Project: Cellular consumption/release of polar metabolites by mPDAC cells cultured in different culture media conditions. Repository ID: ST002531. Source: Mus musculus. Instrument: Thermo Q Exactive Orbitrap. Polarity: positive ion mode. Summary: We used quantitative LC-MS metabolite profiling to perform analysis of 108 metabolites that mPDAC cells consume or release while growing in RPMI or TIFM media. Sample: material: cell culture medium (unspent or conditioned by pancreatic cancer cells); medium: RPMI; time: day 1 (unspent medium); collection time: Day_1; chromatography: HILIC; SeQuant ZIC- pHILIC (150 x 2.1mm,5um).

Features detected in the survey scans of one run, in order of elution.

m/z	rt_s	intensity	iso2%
360.172	590	4.5e5	-
165.625	590	4.4e5	-
115.618	590	4.4e5	-
98.826	590	4.1e5	-
119.963	590	4.0e5	-
119.328	590	4.0e5	-
221.040	590	3.9e5	-
149.338	590	3.8e5	-
85.029	590	3.7e5	-
144.157	590	3.7e5	-
85.261	590	3.6e5	-
113.241	590	3.4e5	-
128.709	590	2.5e5	-
294.445	591	5.5e5	-
586.853	591	5.3e5	-
232.648	591	5.0e5	-
97.533	591	4.3e5	-
152.945	591	4.2e5	-
411.562	591	4.1e5	-
287.218	591	4.0e5	-
158.611	591	3.9e5	-
320.608	591	3.7e5	-
94.785	591	3.6e5	-
88.800	591	3.6e5	-
133.820	591	3.5e5	-
109.809	591	3.4e5	-
167.680	591	3.4e5	-
104.427	591	3.4e5	-
93.454	591	3.3e5	-
201.665	591	3.3e5	-
109.254	591	3.2e5	-
74.216	591	3.2e5	-
78.775	591	3.1e5	-
86.032	591	3.1e5	-
424.005	593	6.5e5	-
343.098	593	5.8e5	-
753.777	593	5.7e5	-
168.776	593	5.0e5	-
192.272	593	4.8e5	-
384.582	593	4.5e5	-
121.900	593	4.5e5	-
211.765	593	4.2e5	-
102.889	593	3.8e5	-
301.949	593	3.8e5	-
90.042	593	3.7e5	-
74.228	593	3.7e5	-
106.000	593	3.6e5	-
107.608	593	3.6e5	-
81.562	593	3.5e5	-
395.817	593	3.4e5	-
74.231	593	3.4e5	-
79.115	593	3.2e5	-
125.920	593	3.1e5	-
85.211	593	3.0e5	-
141.667	593	2.9e5	-
73.610	593	2.9e5	-
340.994	594	5.8e5	-
250.889	594	5.3e5	-
205.905	594	4.9e5	-
423.997	594	4.7e5	-
188.445	594	4.5e5	-
197.555	594	4.4e5	-
184.731	594	4.1e5	-
271.360	594	4.1e5	-
162.562	594	4.1e5	-
312.403	594	3.7e5	-
71.804	594	3.6e5	-
75.486	594	3.3e5	-
113.827	594	3.3e5	-
98.002	594	3.2e5	-
78.100	594	2.8e5	-
88.798	594	2.6e5	-
82.284	594	2.4e5	-
335.099	595	6.3e5	-
159.487	595	5.8e5	-
237.907	595	5.1e5	-
264.963	595	4.6e5	-
294.448	595	4.5e5	-
92.482	595	4.4e5	-
108.151	595	4.2e5	-
668.672	595	3.9e5	-
74.852	595	3.7e5	-
146.713	595	3.6e5	-
74.540	595	3.2e5	-
159.607	596	5.7e5	-
136.105	596	4.4e5	-
523.455	596	4.2e5	-
79.029	596	4.1e5	-
85.205	596	4.0e5	-
138.040	596	3.7e5	-
115.983	596	2.9e5	-
99.431	596	2.4e5	-
865.311	597	4.8e5	-
130.026	597	3.4e5	-
256.784	597	2.7e5	-
269.107	597	2.6e5	-
119.090	599	3.1e5	-
287.220	599	2.7e5	-
130.072	599	2.7e5	-
86.420	599	2.7e5	-
553.901	600	4.0e5	-
170.062	600	3.6e5	-
181.128	600	2.8e5	-
188.478	600	2.3e5	-
113.071	601	3.4e5	-
99.056	602	4.9e5	-
257.045	602	4.0e5	-
225.054	602	2.4e5	-
423.998	602	2.1e5	-
159.056	602	2.0e5	-
176.103	604	5.5e5	-
130.107	604	5.3e5	-
177.025	604	3.5e5	-
196.092	604	3.2e5	-
133.069	604	2.9e5	-
318.131	604	2.4e5	-
164.121	604	2.2e5	-
115.088	604	1.4e5	-
172.990	606	4.5e5	-
165.114	606	2.5e5	-
187.108	606	1.6e5	-
219.077	607	5.7e5	-
415.212	607	2.2e5	-
95.061	607	2.2e5	-
201.124	607	1.8e5	-
112.087	607	1.5e5	-
217.119	607	8.9e4	-
179.084	608	3.2e5	-
156.114	609	4.6e5	-
432.239	609	3.6e5	-
144.066	609	3.0e5	-
191.041	609	2.6e5	-
186.107	609	2.4e5	-
90.055	609	9.8e4	-
186.076	609	8.9e4	-
147.058	610	5.0e5	-
161.094	610	3.1e5	-
424.114	610	2.1e5	-
128.954	610	1.7e5	-
210.098	610	1.6e5	-
523.467	610	1.5e5	-
335.101	610	1.3e5	-
188.491	610	9.0e4	-
132.057	610	8.6e4	-
201.160	610	6.9e4	-
91.058	612	3.1e5	-
151.048	612	2.2e5	-
286.153	612	2.1e5	-
332.186	612	1.9e5	-
145.098	612	1.6e5	-
203.103	612	1.4e5	-
271.430	612	9.6e4	-
203.053	613	5.7e5	-
227.125	613	4.4e5	-
90.074	613	3.1e5	-
107.081	613	2.1e5	-
160.181	613	1.3e5	-
172.097	613	9.2e4	-
105.043	614	6.2e5	-
244.080	614	2.5e5	-
283.209	614	1.7e5	-
200.165	614	1.2e5	-
160.097	614	1.1e5	-
142.098	614	7.7e4	-
150.014	615	2.8e5	-
248.135	615	2.2e5	-
391.285	615	2.1e5	-
204.112	615	1.9e5	-
213.160	615	9.3e4	-
256.780	615	8.4e4	-
210.138	616	3.2e5	-
157.074	616	2.9e5	-
153.024	616	2.6e5	-
209.134	616	1.6e5	-
111.064	616	1.3e5	-
247.141	616	1.3e5	-
74.215	616	1.1e5	-
159.490	616	9.5e4	-
213.124	616	7.1e4	-
221.080	618	4.8e5	-
318.124	618	4.2e5	-
91.050	618	2.2e5	-
88.040	618	1.7e5	-
313.177	618	1.7e5	-
155.107	618	1.1e5	-
188.129	618	7.9e4	-
541.362	618	6.3e4	-
110.072	619	2.4e5	-
175.119	619	2.1e5	-
175.108	619	1.7e5	-
243.062	619	1.6e5	-
510.311	619	1.5e5	-
238.200	619	6.4e4	-
150.087	620	3.5e5	-
125.071	620	3.3e5	-
158.101	620	1.3e5	-
283.123	620	1.0e5	-
226.181	620	8.9e4	-
340.107	620	8.7e4	-
212.127	620	8.6e4	-
84.064	620	8.3e4	-
170.129	620	8.1e4	-
90.042	620	7.9e4	-
339.346	621	4.0e5	-
214.100	621	3.0e5	-
282.169	621	2.1e5	-
195.088	621	1.9e5	-
116.071	621	1.9e5	-
255.187	621	1.9e5	-
201.087	621	1.2e5	-
85.261	621	1.0e5	-
98.801	621	9.1e4	-
149.082	622	5.9e5	-
292.153	622	3.6e5	-
117.066	622	2.3e5	-
662.512	622	2.0e5	-
163.108	622	1.8e5	-
80.050	622	1.7e5	-
102.128	622	1.2e5	-
294.449	622	1.2e5	-
107.608	622	1.1e5	-
73.611	622	8.3e4	-
85.053	622	6.6e4	-
164.092	623	5.2e5	-
153.093	623	4.2e5	-
153.067	623	3.6e5	-
212.106	623	3.0e5	-
148.067	623	2.9e5	-
638.191	623	2.7e5	-
371.093	623	2.7e5	-
139.087	623	2.1e5	-
213.094	623	1.8e5	-
158.093	623	1.6e5	-
586.852	623	1.6e5	-
385.004	623	8.4e4	-
82.647	623	7.5e4	-
77.038	623	6.3e4	-
192.025	625	3.3e5	-
193.134	625	2.6e5	-
178.123	625	2.3e5	-
212.085	625	2.3e5	-
154.045	625	2.0e5	-
173.092	625	1.9e5	-
174.088	625	1.8e5	-
238.135	625	1.7e5	-
317.146	625	1.4e5	-
158.097	625	1.3e5	-
327.129	625	1.2e5	-
335.157	625	1.2e5	-
215.095	625	1.2e5	-
366.077	625	1.2e5	-
92.483	625	1.1e5	-
139.051	625	1.0e5	-
242.078	625	9.8e4	-
131.034	625	9.7e4	-
237.907	625	9.5e4	-
329.138	625	9.1e4	-
224.305	625	8.6e4	-
93.019	625	8.6e4	-
119.963	625	8.6e4	-
109.254	625	7.2e4	-
85.191	625	6.5e4	-
130.046	626	4.0e5	-
175.060	626	3.6e5	-
349.112	626	3.3e5	-
315.159	626	2.1e5	-
553.904	626	2.1e5	-
335.073	626	1.9e5	-
305.148	626	1.9e5	-
359.149	626	1.6e5	-
115.981	626	1.5e5	-
250.891	626	1.5e5	-
384.586	626	1.4e5	-
286.201	626	1.2e5	-
256.783	626	1.0e5	-
138.033	626	9.6e4	-
130.864	626	9.0e4	-
79.115	626	9.0e4	-
140.854	626	8.8e4	-
327.117	626	8.4e4	-
85.261	626	8.2e4	-
133.820	626	7.2e4	-
87.603	626	6.8e4	-
291.119	627	5.2e5	-
182.115	627	4.2e5	-
194.104	627	3.7e5	-
151.071	627	3.5e5	-
293.124	627	2.8e5	-
138.114	627	2.7e5	-
159.547	627	2.3e5	-
344.095	627	1.9e5	-
285.120	627	1.7e5	-
753.783	627	1.5e5	-
168.776	627	1.4e5	-
98.071	627	1.2e5	-
360.176	627	1.2e5	-
328.192	627	1.2e5	-
133.073	627	1.2e5	-
98.002	627	9.8e4	-
277.994	627	9.5e4	-
227.563	627	9.3e4	-
115.018	627	9.2e4	-
72.399	627	8.6e4	-
96.144	627	8.4e4	-
74.208	627	8.4e4	-
80.151	627	7.7e4	-
85.184	627	7.7e4	-
94.340	627	7.2e4	-
153.094	628	6.6e5	-
153.097	628	5.6e5	-
159.545	628	3.4e5	-
147.060	628	2.4e5	-
370.276	628	2.3e5	-
158.081	628	2.2e5	-
136.051	628	2.1e5	-
356.372	628	1.5e5	-
115.974	628	1.4e5	-
175.091	628	1.4e5	-
424.009	628	1.3e5	-
177.078	628	1.3e5	-
137.083	628	1.3e5	-
245.197	628	1.2e5	-
130.036	628	1.2e5	-
668.114	628	1.1e5	-
324.219	628	1.1e5	-
343.097	628	9.6e4	-
99.431	628	9.0e4	-
85.261	628	6.7e4	-
270.139	629	3.8e5	-
74.079	629	2.4e5	-
121.088	629	2.0e5	-
164.067	629	1.9e5	-
231.055	629	1.8e5	-
257.081	629	1.6e5	-
159.489	629	1.2e5	-
224.129	629	1.2e5	-
130.464	629	1.2e5	-
271.432	629	1.1e5	-
287.220	629	9.6e4	-
188.445	629	9.6e4	-
155.739	629	9.2e4	-
216.328	629	9.0e4	-
135.115	629	8.5e4	-
215.103	631	2.4e5	-
393.212	631	1.5e5	-
260.075	631	1.5e5	-
167.101	631	1.2e5	-
363.240	631	1.0e5	-
688.069	631	8.9e4	-
117.451	631	8.8e4	-
168.069	631	7.9e4	-
164.093	632	6.6e5	-
296.157	632	6.2e5	-
182.116	632	3.6e5	-
159.077	632	3.0e5	-
259.141	632	2.0e5	-
230.140	632	1.8e5	-
356.074	632	1.7e5	-
553.947	632	1.4e5	-
254.114	632	1.3e5	-
523.467	632	1.2e5	-
158.101	632	1.2e5	-
123.041	632	1.1e5	-
222.113	632	9.4e4	-
279.160	632	8.3e4	-
319.162	633	4.5e5	-
162.613	633	4.0e5	-
166.108	633	2.1e5	-
202.071	633	1.8e5	-
154.081	633	1.0e5	-
246.243	633	8.7e4	-
340.979	633	8.4e4	-
138.048	633	6.2e4	-
124.079	633	5.8e4	-
150.086	634	6.3e5	-
242.136	634	3.5e5	-
199.108	634	3.2e5	-
290.137	634	2.9e5	-
153.100	634	1.8e5	-
167.093	634	1.8e5	-
229.200	634	1.1e5	-
142.087	634	8.3e4	-
296.213	635	4.4e5	-
76.031	635	2.4e5	-
138.052	635	1.9e5	-
257.163	635	1.8e5	-
226.181	635	1.2e5	-
217.119	635	9.9e4	-
131.163	635	7.7e4	-
108.084	636	1.8e5	-
175.072	636	1.4e5	-
210.088	636	8.5e4	-
183.113	636	7.5e4	-
132.912	636	6.5e4	-
92.482	636	6.2e4	-
160.041	638	2.6e5	-
337.042	638	2.1e5	-
147.071	638	1.9e5	-
161.075	638	1.8e5	-
346.101	638	1.4e5	-
